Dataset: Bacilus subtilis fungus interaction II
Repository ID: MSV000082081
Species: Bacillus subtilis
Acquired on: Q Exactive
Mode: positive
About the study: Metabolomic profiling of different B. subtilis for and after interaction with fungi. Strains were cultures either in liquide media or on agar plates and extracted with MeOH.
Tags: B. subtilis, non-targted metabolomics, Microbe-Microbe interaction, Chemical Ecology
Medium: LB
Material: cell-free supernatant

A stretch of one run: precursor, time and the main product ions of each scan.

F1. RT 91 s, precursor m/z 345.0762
minor (0-10%): 84.9599,299.0678 | major (10-100%): 317.0808,335.0914,345.0763

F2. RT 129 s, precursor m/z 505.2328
minor (0-10%): 89.0598,267.1012,295.0962,336.1223 | major (10-100%): 84.9598,285.1121,303.1226,313.1068,331.1176

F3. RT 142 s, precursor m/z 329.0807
minor (0-10%): 84.9600,283.0744,324.1021 | major (10-100%): 301.0855,319.0964,329.0808

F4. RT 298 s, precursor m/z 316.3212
minor (0-10%): 85.1014,298.3097 | major (10-100%): 88.0758,106.0864,316.3213

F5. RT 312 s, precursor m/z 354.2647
minor (0-10%): 119.0858,137.0960,147.0807,154.1229,164.1072,191.0517,196.1346,206.1178 | major (10-100%): 109.1015,136.1123,165.0905,178.1234,182.1178,183.1019,200.1284,224.1284,242.1393,294.2414,312.2529,354.2652

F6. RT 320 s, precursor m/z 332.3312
major (10-100%): 91.0543,240.2689,332.3313

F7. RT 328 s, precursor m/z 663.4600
minor (0-10%): 98.8872,182.9785,327.0783,397.3617,406.1910,425.3858,607.3914 | major (10-100%): 383.1415,439.2039,495.2652,551.3286,663.4675

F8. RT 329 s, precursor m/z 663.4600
minor (0-10%): 116.0545,119.0463,251.7947,294.7571,301.8362,327.0792,491.2457,494.2436,548.9516 | major (10-100%): 383.1401,439.2040,495.2666,551.3289,607.3941,663.4688

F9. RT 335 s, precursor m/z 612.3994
minor (0-10%): 288.2069,356.1950,410.2775,440.2510,500.2670 | major (10-100%): 334.2123,552.3758,612.4005

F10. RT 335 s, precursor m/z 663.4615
minor (0-10%): 83.8784,88.0763,105.0790,138.1306,276.1376,649.0775,663.4713 | major (10-100%): 327.0784,383.1406,439.2039,495.2665,551.3284,607.3924

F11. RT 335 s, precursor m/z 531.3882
minor (0-10%): 98.1376,154.9489,418.9296,462.3497 | major (10-100%): 119.0856,531.3866

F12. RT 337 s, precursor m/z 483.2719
major (10-100%): 118.1373,151.8783,184.8879,189.1123,191.7867,202.0813,234.0750,328.2550,362.4044

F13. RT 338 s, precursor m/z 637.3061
minor (0-10%): 239.0472,399.7154,581.3350 | major (10-100%): 83.0494,147.1168,337.0232,393.0862,469.1203,525.1813,581.2439,637.3056

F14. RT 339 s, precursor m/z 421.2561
minor (0-10%): 107.0492,125.0598,135.0442,227.1283,249.1095,309.1305,361.2348 | major (10-100%): 153.0548,171.0653,421.2565

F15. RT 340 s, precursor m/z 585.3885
minor (0-10%): 133.0863,153.0546,237.1095,289.1917,293.1721,309.1296,361.2319,389.8593,398.2489,421.2018,473.2596,511.4713,579.9323 | major (10-100%): 89.0597,171.0654,205.1696,317.1857,335.1951,421.2561,585.3865

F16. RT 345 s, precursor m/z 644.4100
minor (0-10%): 79.9020,87.8878,256.1320,268.2893,283.2889,303.3443,360.1419,532.2859 | major (10-100%): 472.2659,584.3906,644.4138

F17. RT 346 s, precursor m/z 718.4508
minor (0-10%): 157.9707,242.1549,250.9935,260.1642,261.1485,293.1717,298.1418,306.1696,316.1545,334.1659,437.0897,486.2861,598.4119 | major (10-100%): 270.1492,288.1599,658.4363,718.4514

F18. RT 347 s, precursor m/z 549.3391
minor (0-10%): 75.0417,105.0698,127.0061,132.1745,133.0648,151.0759,161.0599,179.0705,189.0548,197.0802,266.1422,377.1944,433.2569,437.2164 | major (10-100%): 207.0654,225.0759,489.3186,549.3396

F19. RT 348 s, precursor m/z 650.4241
minor (0-10%): 137.0603,292.7932,418.2570,456.2965,478.2777,568.4278 | major (10-100%): 284.1483,396.2741,590.4031,650.4236

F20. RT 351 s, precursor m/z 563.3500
minor (0-10%): 107.0856,133.0651,135.0804,161.0601,239.0919,279.0827,391.2104,451.2325,557.3356 | major (10-100%): 151.0755,179.0706,197.0810,503.3334,563.3555

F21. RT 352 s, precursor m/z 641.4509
minor (0-10%): 153.0553,166.1069,171.0655,177.9034,205.1707,216.1398,234.1484,280.1552,289.1918,293.1718,298.1638,302.2067,305.1746,310.3274,317.1872,365.1969,391.2824 | major (10-100%): 335.1967,477.3189,641.4499

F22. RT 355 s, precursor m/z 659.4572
minor (0-10%): 139.1117,139.1234,224.1299,228.1390,241.1549,246.1494,269.1763,292.1571,293.1588,331.2003,333.1444,334.1270,335.2706,357.2532,381.2756,417.2750,427.2662,443.3262,485.3517,487.3140,547.3375,577.4578 | major (10-100%): 223.1449,269.1497,353.2077,465.3320,599.4403,659.4560

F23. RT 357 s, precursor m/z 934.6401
minor (0-10%): 90.0001,176.8351,209.9410,271.9171,273.6977,327.1209,583.3590,920.8843 | major (10-100%): 83.0496,107.0492,149.0599,163.1119,219.1745,415.1761,471.2394,527.3015,563.2278,581.2364,619.2887,637.2977,675.3508,731.4153

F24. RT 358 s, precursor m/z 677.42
minor (0-10%): 91.9429,114.0932,169.9154,185.8342,217.0863,219.0630,233.0804,261.0756,279.0851,327.1454,561.3402 | major (10-100%): 297.0969,617.4001,677.4229

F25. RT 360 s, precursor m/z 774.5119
minor (0-10%): 199.8175,242.1535,270.1490,516.8687,574.9084 | major (10-100%): 260.1630,288.1587,306.1713,334.1657,714.4905,774.5122

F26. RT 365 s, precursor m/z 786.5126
minor (0-10%): 75.8749,279.9672,282.1472,327.2755,343.8094,346.1637,364.1775,650.4942,654.9995,726.4889 | major (10-100%): 254.1538,300.1582,786.5127

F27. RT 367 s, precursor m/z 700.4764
minor (0-10%): 85.8701,201.1283,228.1392,246.1488,274.1440,292.1540,302.1392,364.8128,416.2018,588.3504 | major (10-100%): 256.1324,320.1491,528.3290,640.4584,700.4772

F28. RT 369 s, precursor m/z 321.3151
minor (0-10%): 79.0546,85.0649,85.1013,93.0700,97.0648,99.0806,107.0855,111.0806,125.0963,125.1326,137.1325,151.1483,163.1482,165.1641,177.1642,191.1796 | major (10-100%): 81.0701,83.0857,95.0856,97.1013,109.1013,111.1169,121.1012,123.1170,135.1168,149.1328,303.3039,321.3153

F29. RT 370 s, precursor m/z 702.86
minor (0-10%): 79.0684,135.1003,165.8394,276.9883,466.3017,466.3728,527.5118,549.2158 | major (10-100%): 90.9766,158.9644,226.9521,362.9287

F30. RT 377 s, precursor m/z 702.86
minor (0-10%): 86.9196,91.9252,166.0109,294.9387,469.9818 | major (10-100%): 90.9767,158.9642,226.9517,362.9261
